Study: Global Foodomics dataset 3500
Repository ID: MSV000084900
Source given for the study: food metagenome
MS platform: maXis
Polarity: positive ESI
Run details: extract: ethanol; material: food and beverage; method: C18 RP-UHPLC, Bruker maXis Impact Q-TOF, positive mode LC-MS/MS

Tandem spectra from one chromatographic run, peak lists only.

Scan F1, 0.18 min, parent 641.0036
mass/charge,int
602.021,100
603.026,32

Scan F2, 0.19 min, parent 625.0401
mass/charge,int
477.990,4
540.006,12
622.029,100
623.032,17

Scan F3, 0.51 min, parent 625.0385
mass/charge,int
477.990,4
540.006,11
622.029,100
623.032,18

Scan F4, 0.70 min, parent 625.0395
mass/charge,int
477.990,4
540.007,12
622.029,100
623.032,18

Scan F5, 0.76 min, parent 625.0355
mass/charge,int
477.990,4
540.007,11
622.029,100
623.032,18

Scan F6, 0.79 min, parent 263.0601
mass/charge,int
100.991,42
128.986,100
146.996,52
165.006,41
173.012,64
183.017,19
191.023,68
209.033,42
219.017,59
237.027,58

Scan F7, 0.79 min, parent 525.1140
mass/charge,int
173.012,27
191.023,23
209.034,14
219.017,81
237.028,100
255.039,31
263.044,15
291.039,46
309.050,46
363.058,12

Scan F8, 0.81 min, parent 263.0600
mass/charge,int
100.991,58
128.986,100
146.997,63
165.007,36
173.012,91
183.019,28
191.022,80
209.034,34
219.017,75
237.029,72

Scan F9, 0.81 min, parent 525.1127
mass/charge,int
173.012,24
191.022,19
209.032,13
217.038,12
219.018,64
237.028,100
255.039,29
263.045,15
291.038,40
309.049,45

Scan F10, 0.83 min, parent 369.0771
mass/charge,int
135.003,100
153.014,8
179.029,22
197.040,7
205.028,26
207.024,79
223.040,7
225.035,7

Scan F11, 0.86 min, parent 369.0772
mass/charge,int
133.007,5
135.003,100
153.013,8
177.034,4
179.029,20
197.040,10
205.030,23
207.024,71
223.040,4
225.035,9

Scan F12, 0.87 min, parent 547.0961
mass/charge,int
238.987,16
241.000,50
256.002,17
259.010,100
277.020,22
285.021,11
313.021,92
319.015,16
331.030,39
385.043,27

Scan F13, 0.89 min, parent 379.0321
mass/charge,int
116.965,24
133.966,13
160.988,53
162.968,9
177.992,16
188.984,100
205.986,21
206.994,33
234.990,40
235.992,8

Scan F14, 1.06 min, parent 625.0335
mass/charge,int
477.990,4
540.006,11
622.029,100
623.031,18

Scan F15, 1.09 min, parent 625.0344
mass/charge,int
477.991,4
540.006,11
622.029,100
623.032,18

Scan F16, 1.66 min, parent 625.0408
mass/charge,int
477.990,4
540.006,12
622.029,100
623.031,18

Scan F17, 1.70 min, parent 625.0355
mass/charge,int
477.989,4
540.006,11
622.029,100
623.031,18

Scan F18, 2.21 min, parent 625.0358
mass/charge,int
477.990,4
540.006,12
622.029,100
623.032,18

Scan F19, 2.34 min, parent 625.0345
mass/charge,int
477.990,5
540.006,11
622.029,100
623.031,18

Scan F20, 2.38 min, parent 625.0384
mass/charge,int
540.007,11
622.029,100
623.031,18

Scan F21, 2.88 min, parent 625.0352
mass/charge,int
477.991,4
540.006,11
622.029,100
623.032,18

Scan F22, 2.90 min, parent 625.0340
mass/charge,int
477.989,4
540.006,11
622.029,100
623.032,17

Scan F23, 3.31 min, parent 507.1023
mass/charge,int
173.011,37
191.023,35
219.019,28
237.029,36
245.033,26
263.044,27
273.028,46
291.038,87
309.050,68
363.060,100

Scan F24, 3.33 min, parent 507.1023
mass/charge,int
173.011,52
191.022,39
217.039,35
219.018,42
237.028,49
263.044,46
273.029,54
291.040,94
309.049,86
363.060,100

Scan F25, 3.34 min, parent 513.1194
mass/charge,int
135.002,18
179.029,9
205.031,5
207.024,100
208.027,6
225.034,5
279.045,51

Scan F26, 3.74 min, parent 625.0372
mass/charge,int
477.991,4
540.007,11
622.029,100
623.032,17

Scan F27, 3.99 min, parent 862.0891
mass/charge,int
159.064,7
181.047,19
241.068,100
242.071,10
644.011,19

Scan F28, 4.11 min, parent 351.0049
mass/charge,int
135.003,50
151.005,4
153.013,4
179.029,11
207.024,100
279.046,18

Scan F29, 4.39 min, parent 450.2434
mass/charge,int
89.062,4
447.225,6
450.244,100

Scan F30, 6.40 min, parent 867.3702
mass/charge,int
437.200,7
453.168,100
454.170,22
455.171,15

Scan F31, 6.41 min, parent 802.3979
mass/charge,int
220.037,35
221.042,6
250.049,4
268.059,5
337.275,100
338.276,16
339.279,5
556.306,11
766.381,6

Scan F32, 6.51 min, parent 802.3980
mass/charge,int
152.073,14
220.034,12
337.274,88
338.275,18
538.288,11
539.294,11
556.301,100
557.305,25
586.310,11
604.334,12

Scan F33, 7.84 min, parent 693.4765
mass/charge,int
184.075,2
693.476,100

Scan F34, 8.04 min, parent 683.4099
mass/charge,int
184.071,5
683.410,100

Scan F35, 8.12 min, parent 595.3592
mass/charge,int
559.377,7
560.375,3
595.359,100

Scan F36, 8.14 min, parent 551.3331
mass/charge,int
133.085,2
463.281,2
515.358,9
516.361,2
551.332,100

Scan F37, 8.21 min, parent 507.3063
mass/charge,int
319.108,4
453.224,7
471.333,8
507.308,100

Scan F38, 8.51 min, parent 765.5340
mass/charge,int
184.074,29
625.513,4
765.532,100

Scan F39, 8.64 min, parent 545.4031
mass/charge,int
283.259,5
545.404,100

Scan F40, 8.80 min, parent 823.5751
mass/charge,int
184.075,5
823.577,100

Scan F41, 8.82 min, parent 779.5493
mass/charge,int
86.097,2
135.004,2
146.981,2
184.073,30
577.511,2
723.494,3
779.549,100

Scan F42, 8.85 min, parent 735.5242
mass/charge,int
175.035,2
184.074,6
195.097,2
597.485,1
599.505,2
735.521,100

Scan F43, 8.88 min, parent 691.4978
mass/charge,int
184.073,2
549.487,1
550.489,1
691.496,100

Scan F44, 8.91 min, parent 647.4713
mass/charge,int
125.001,2
146.981,2
184.073,37
185.079,2
439.382,2
647.470,100

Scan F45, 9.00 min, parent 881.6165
mass/charge,int
286.993,5
395.279,9
576.523,5
577.520,22
579.518,5
751.526,6
810.598,8
811.603,8
879.506,5
881.619,100

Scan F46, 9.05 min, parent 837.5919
mass/charge,int
146.981,5
184.074,6
207.997,5
239.241,5
575.505,11
577.516,22
578.525,9
579.528,4
653.539,7
837.591,100

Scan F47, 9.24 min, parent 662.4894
mass/charge,int
136.061,11
184.073,25
311.294,35
662.488,100

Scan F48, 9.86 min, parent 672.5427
mass/charge,int
184.073,100
236.238,32
237.238,6
264.268,10
492.479,5

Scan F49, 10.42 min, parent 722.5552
mass/charge,int
181.085,1
184.070,2
190.909,1
578.528,3
579.523,1
626.519,1
685.430,2
719.470,2
719.552,2
722.555,100

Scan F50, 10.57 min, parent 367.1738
mass/charge,int
179.065,100
181.085,92
235.131,82
293.142,89

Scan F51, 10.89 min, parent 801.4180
mass/charge,int
377.271,5
523.468,5
524.485,4
545.454,5
633.506,100
634.508,58
635.511,11
659.518,4

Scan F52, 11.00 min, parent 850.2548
mass/charge,int
223.064,20
285.012,16
299.063,25
341.018,22
355.069,100
356.072,35
357.068,16
359.028,32
371.101,34
429.089,28

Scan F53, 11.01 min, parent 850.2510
mass/charge,int
223.064,21
281.053,15
285.010,16
299.063,26
355.070,100
356.070,33
357.069,16
359.028,35
371.101,29
429.086,21

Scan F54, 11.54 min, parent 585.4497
mass/charge,int
123.042,4
181.082,2
197.077,2
237.107,2
307.149,2
311.147,3
333.171,3
529.386,5
583.414,2
585.449,100

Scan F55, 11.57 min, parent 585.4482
mass/charge,int
123.041,13
177.087,6
181.087,7
197.079,6
205.083,6
209.076,7
211.094,6
323.143,7
583.310,6
585.448,100

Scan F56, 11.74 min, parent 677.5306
mass/charge,int
123.043,6
197.079,5
295.221,6
321.241,5
383.313,5
421.291,7
589.485,5
590.489,5
675.513,46
677.534,100

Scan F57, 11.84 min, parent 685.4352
mass/charge,int
123.040,1
685.436,100

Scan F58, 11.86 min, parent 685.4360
mass/charge,int
685.436,100

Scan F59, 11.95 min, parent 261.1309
mass/charge,int
164.104,2
189.088,2
192.872,2
259.116,5
261.130,100

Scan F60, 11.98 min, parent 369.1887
mass/charge,int
123.042,53
153.050,34
179.103,27
181.081,67
183.061,26
197.077,29
221.115,47
223.093,61
237.108,100
369.188,42

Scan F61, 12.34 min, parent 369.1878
mass/charge,int
123.039,89
132.984,64
181.082,99
183.061,51
209.076,50
221.113,59
223.094,57
237.110,100
367.173,61
369.183,52

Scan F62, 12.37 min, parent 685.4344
mass/charge,int
123.042,9
179.099,4
209.080,4
237.109,7
251.124,5
253.097,4
295.153,4
367.172,4
683.429,10
685.435,100

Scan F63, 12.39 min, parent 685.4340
mass/charge,int
123.040,5
181.084,7
195.096,4
211.097,4
251.124,5
311.147,4
683.363,5
683.441,11
683.621,7
685.435,100

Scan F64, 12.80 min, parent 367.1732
mass/charge,int
123.040,56
137.056,46
221.114,67
223.092,53
237.107,81
307.154,51
309.128,62
365.154,55
365.194,100
367.168,73

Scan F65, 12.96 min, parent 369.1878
mass/charge,int
123.041,100
179.068,81
181.082,98
183.064,48
197.079,64
209.079,54
237.110,61
295.156,54
367.201,65
369.190,59

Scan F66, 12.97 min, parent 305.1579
mass/charge,int
91.053,6
212.235,6
249.149,4
303.142,22
305.158,100

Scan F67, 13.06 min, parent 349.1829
mass/charge,int
181.084,3
193.085,3
221.075,3
289.140,4
291.155,3
293.147,4
347.168,11
349.183,100

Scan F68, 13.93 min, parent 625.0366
mass/charge,int
477.990,4
540.007,11
622.029,100
623.033,17

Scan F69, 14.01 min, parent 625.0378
mass/charge,int
477.989,5
540.006,11
622.029,100
623.032,18
